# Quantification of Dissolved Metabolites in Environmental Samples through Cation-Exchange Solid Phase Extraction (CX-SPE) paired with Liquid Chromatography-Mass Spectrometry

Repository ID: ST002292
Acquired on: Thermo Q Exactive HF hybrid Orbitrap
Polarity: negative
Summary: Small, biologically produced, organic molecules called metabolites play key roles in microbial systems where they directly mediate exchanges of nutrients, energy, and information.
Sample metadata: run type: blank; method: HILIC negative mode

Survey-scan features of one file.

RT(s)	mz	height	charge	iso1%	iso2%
1248	226.054	6.1e5	-	-	-
1260	131.035	9.1e5	1	8	-
1260	82.029	8.7e5	-	-	-
1260	120.056	8.2e5	-	-	-
1260	118.040	7.0e5	-	-	-
1260	130.040	6.6e5	-	-	-
1260	134.985	2.9e5	-	-	-
1261	105.045	7.6e5	-	-	-
1261	93.008	4.1e5	-	-	-
1261	187.062	3.3e5	1	12	-
1261	119.024	3.1e5	-	-	-
1262	95.979	3.5e5	-	-	-
1262	61.017	3.2e5	-	-	-
1265	61.987	1.0e6	-	-	-
1270	61.987	9.0e5	-	-	-
1272	90.009	5.3e5	-	-	-
1272	133.040	3.0e5	-	-	-
1273	122.035	9.9e5	1	8	-
1273	159.067	5.3e5	-	-	-
1279	61.001	4.0e5	-	-	-
1282	122.035	7.7e5	-	-	-
1282	61.001	3.0e5	-	-	-
1283	61.987	9.5e5	-	-	-
1284	107.035	3.4e6	-	-	-
1284	132.056	1.8e6	-	-	-
1284	91.029	1.7e6	-	-	-
1284	148.051	1.2e6	1	8	-
1284	136.051	9.6e5	-	-	-
1284	121.051	9.0e5	1	6	-
1284	120.056	8.6e5	-	-	-
1284	163.062	8.4e5	-	-	-
1284	134.035	8.1e5	1	10	-
1284	123.055	5.5e5	-	-	-
1284	125.035	4.6e5	-	-	-
1284	162.067	4.3e5	-	-	-
1284	189.078	4.1e5	1	12	-
1284	137.035	3.1e5	-	-	-
1285	109.040	3.3e6	1	5	1
1285	68.013	1.4e6	-	-	-
1285	110.035	5.8e5	1	6	21
1285	175.062	5.8e5	-	-	-
1285	121.040	4.3e5	1	8	-
1285	99.019	4.1e5	-	-	-
1285	97.040	3.9e5	-	-	-
1285	61.996	3.5e5	-	-	-
1286	94.992	1.7e7	1	0	-
1286	172.970	2.3e6	-	-	-
1286	120.971	2.0e6	-	-	-
1286	154.959	1.8e6	-	-	-
1286	154.972	1.3e6	-	-	-
1286	135.944	6.0e5	-	-	-
1286	158.008	4.7e5	-	-	-
1286	100.985	4.4e5	-	-	-
